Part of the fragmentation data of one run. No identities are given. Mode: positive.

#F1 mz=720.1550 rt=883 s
strong (>30%): 692.1255 621.4281 583.3535 568.3718 520.2760 516.3668 490.3329 483.0819 393.9019 311.3305 304.9962 269.2478 245.1519 200.1305 164.9200 117.0908
medium (5-30%): 678.4396 658.1754 593.4390 483.1153 447.2935 436.1012 403.7401 209.1853

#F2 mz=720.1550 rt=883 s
strong (>30%): 709.5041 684.4651 668.4222 666.4635 653.2175 622.4156 580.3453 551.2451 440.2743 354.2163 345.2570 303.6929 262.1280 235.1640 233.1901 229.1374 169.1924 59.0643

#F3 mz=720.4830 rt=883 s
strong (>30%): 720.4916 693.9487 693.1300 679.4811 674.5048 662.6219 652.4399 635.3985 603.2162 503.3905 467.8160 441.2963 397.2665 337.2222 173.1196 109.0992

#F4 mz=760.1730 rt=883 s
strong (>30%): 760.1715 371.0966 355.0703
medium (5-30%): 739.1540 711.8135 668.4341 657.2266 647.9808 629.9579 591.2143 583.8894 447.1215 429.0944 429.0720 415.0490 402.0118 387.2296 372.1096 372.0961 371.1127 355.0540 339.0402 297.0693 256.1632 223.0738 223.0536 207.1181 133.0862

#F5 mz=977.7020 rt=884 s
strong (>30%): 977.6910
medium (5-30%): 939.6916 907.3203 785.4927 504.1593 391.1060
weak (<5%): 858.5845 853.2358 665.4701 644.0863 578.3846 385.3136 358.9489 239.1375 173.1101

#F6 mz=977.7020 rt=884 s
strong (>30%): 977.6993
medium (5-30%): 955.9218 949.6330 932.6377 893.5171 841.4146 825.8129 745.6235 700.4770 456.0480 447.0568 411.2554 197.1525 118.0883

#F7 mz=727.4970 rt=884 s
strong (>30%): 727.5029 262.1775
medium (5-30%): 686.4759 379.2370 375.3080 374.3119 374.2974 263.1807
weak (<5%): 714.6743 701.5370 685.9871 563.3651 466.2920 438.8911 438.3000 405.3574 390.2965 390.1962 386.2246 377.3366 329.1604 292.1985 276.2359 253.2864 191.0852

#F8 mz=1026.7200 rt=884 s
strong (>30%): 1026.7302 726.8304 294.2120
medium (5-30%): 936.1174 778.0115 347.1121 337.2821 311.3272 160.1427

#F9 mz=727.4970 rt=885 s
strong (>30%): 374.3139 263.1888 262.1815
medium (5-30%): 710.5816 686.4712 625.0831 621.4080 574.4810 533.4805 415.0411 376.3264 375.3180 357.2963 347.6786 317.2835 276.1831 261.1648 234.1479 221.1574 175.1369 164.1207

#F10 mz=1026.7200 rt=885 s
strong (>30%): 1010.9844 916.9400 825.2225 817.2187 808.4850 807.5807 684.6158 679.6806 617.1651 489.3178 327.1830 144.0925

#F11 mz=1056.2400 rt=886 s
strong (>30%): 1056.2500
medium (5-30%): 1015.1705 902.6228 579.1034 560.5353 355.0716

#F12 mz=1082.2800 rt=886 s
strong (>30%): 1082.2762
medium (5-30%): 1048.7064 954.9600 916.2637 888.3474 825.0342 822.5813 800.0316 740.3705 575.4321 539.3626 186.1176
weak (<5%): 560.5245 545.4672 545.2839 504.4096

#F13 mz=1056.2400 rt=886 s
strong (>30%): 905.9516 744.6593 675.5599 559.5428
medium (5-30%): 1027.1927 928.0217 869.2457 708.0816 559.4951 496.3335 270.7101

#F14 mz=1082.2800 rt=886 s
strong (>30%): 1082.2683
medium (5-30%): 1055.6500 1052.3179 1043.0348 1043.0006 1026.3500 984.6210 903.6317 821.6349 798.6049 727.8404 559.5241 559.4951 544.4729 497.9310 397.2661 325.1256 292.1597 217.0111
weak (<5%): 996.6868 594.4978

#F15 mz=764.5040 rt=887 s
strong (>30%): 764.4970
medium (5-30%): 748.3903 744.9992 730.2379 722.4690 708.1176 609.3580 557.2833 511.4315 448.3092 393.1504 282.2423 281.2520 158.9705 115.0728

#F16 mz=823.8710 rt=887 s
strong (>30%): 795.5546 782.7464 781.3279 741.6807 737.5124 721.6964 616.3978 564.4345 551.5524 551.5019 535.4881 508.4012 445.3521 376.0634 334.2439 283.2737

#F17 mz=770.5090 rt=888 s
strong (>30%): 770.5124
medium (5-30%): 753.5453 658.4836 657.4900 625.5599 565.3938 503.9654 409.7655 315.2093 260.9351 204.1499

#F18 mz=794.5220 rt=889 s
strong (>30%): 672.4680 634.4147 628.7588 603.0283 584.1289 571.5159 379.3020 365.1995 333.0871 248.0656 233.1628 189.0648

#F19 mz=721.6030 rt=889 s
strong (>30%): 716.6267 703.4769 676.6017 662.5958 651.5960 628.7521 552.4691 447.2936 445.0697 397.2822 397.2666 374.2075 341.7905 335.2480 313.1042 281.0439 157.1177 152.1072 151.0354 128.9532 123.1141 117.0932 85.0998

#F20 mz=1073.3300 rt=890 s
strong (>30%): 446.1272 371.1042
medium (5-30%): 1039.3190 1039.2727 1028.3016 903.6304 671.8648 651.1408 578.1204 555.3143 548.8527 504.1022 503.1028 445.8277 445.1184 431.0773 430.0986 429.1060 373.1063 372.1193 372.1044 372.0901 357.0734 356.0680 355.0687 282.0316 281.0636 281.0496

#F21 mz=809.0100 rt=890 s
strong (>30%): 809.0029 795.5413 794.1184 781.3885 735.4718 615.4959 614.9246 607.2129 544.3994 437.3934 417.3162 391.3151 345.1176 298.2480 288.1948 233.1792 215.1440 85.1047

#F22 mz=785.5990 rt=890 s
strong (>30%): 785.6086
medium (5-30%): 771.1441 764.8253 764.1973 654.5477 607.3862 602.2260 507.8079 507.5305 349.2652 194.1623
weak (<5%): 711.6320 541.3623 107.9731

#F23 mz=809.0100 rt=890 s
strong (>30%): 781.8353 756.5125 742.5965 735.4539 726.9858 711.8062 530.4819 431.1652
medium (5-30%): 746.7124 707.4251 675.4247 581.6277 537.4886 390.2191 370.3709 307.2375 267.2874 81.0278

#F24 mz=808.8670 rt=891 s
strong (>30%): 808.8644
medium (5-30%): 794.0137 791.7002 723.4297 711.9962 640.5078 621.4321 612.6507 612.4317 530.4550 223.2024 194.1178 123.0822

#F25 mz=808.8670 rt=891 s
strong (>30%): 808.8712 689.0792
medium (5-30%): 803.7543 794.5367 745.6596 741.5294 727.0001 724.1387 657.9777 545.2084 518.4116 517.3994 513.7612 491.3031 361.2474 353.3421 348.0662 273.1382 244.1755 77.0351

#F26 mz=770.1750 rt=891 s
strong (>30%): 770.1747 725.6311 701.9465 686.5121 626.4197 420.8751 317.1976 293.2044
medium (5-30%): 741.8217 728.0139 726.4684 669.6125 641.3959 582.3845 521.5076 302.0876 115.0765

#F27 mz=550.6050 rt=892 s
strong (>30%): 508.3414 506.5366 447.1682 383.1568 375.1202 366.1867 354.1681 347.2393 326.2732 312.3001 298.3587 294.2728 282.2709 218.0459

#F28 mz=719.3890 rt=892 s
strong (>30%): 685.8012 644.4181 638.9391 628.4595 606.3864 548.0531 482.9999 434.2929 347.1722 320.8554 301.0749 255.2188 225.0068 98.0673

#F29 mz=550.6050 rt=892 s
strong (>30%): 533.3557 490.5100 467.0869 463.2360 439.2247 432.1948 381.1710 373.9326 366.7137 312.2994 266.1851 99.0845

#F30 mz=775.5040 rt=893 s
strong (>30%): 775.5155
medium (5-30%): 755.8253 755.4692 750.8480 749.1613 719.4976 701.5381 683.5865 606.5359 589.4649 551.6902 503.1097 443.1213 406.8727 377.3135 333.1142 186.1241 173.1214 108.0878

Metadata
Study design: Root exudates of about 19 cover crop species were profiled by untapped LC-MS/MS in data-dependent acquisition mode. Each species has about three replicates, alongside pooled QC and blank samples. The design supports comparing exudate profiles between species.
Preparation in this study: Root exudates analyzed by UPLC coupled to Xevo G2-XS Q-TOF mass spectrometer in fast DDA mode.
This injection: run type: pooled QC
Dataset: CoverCrop RootExudates LCMS/MS DDA
Keywords: cover crops
